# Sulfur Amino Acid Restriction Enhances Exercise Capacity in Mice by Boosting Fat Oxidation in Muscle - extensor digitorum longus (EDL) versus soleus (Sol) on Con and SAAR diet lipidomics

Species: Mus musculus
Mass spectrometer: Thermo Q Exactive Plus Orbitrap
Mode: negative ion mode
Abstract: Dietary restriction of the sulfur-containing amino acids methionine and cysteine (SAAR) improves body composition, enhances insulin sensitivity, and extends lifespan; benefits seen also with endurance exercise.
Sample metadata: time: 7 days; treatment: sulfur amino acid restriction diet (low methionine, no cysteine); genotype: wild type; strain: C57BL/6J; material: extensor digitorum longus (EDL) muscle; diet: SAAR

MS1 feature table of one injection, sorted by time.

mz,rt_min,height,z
821.562,20.63,6.9e4,-
725.643,20.63,5.4e4,-
492.145,20.63,4.3e4,-
567.298,20.65,6.1e4,-
433.208,20.68,5.5e4,-
646.954,20.68,5.0e4,-
239.202,20.70,5.7e4,-
519.280,20.72,5.8e4,-
461.145,20.72,5.1e4,-
796.411,20.72,4.5e4,-
760.315,20.75,1.1e5,-
723.541,20.75,5.5e4,-
433.141,20.77,4.7e4,-
999.771,20.77,4.0e4,-
992.815,20.77,3.8e4,-
524.235,20.79,4.4e4,-
228.205,20.79,4.2e4,-
299.202,20.82,4.4e4,-
664.912,20.82,4.2e4,-
384.171,20.86,4.7e4,-
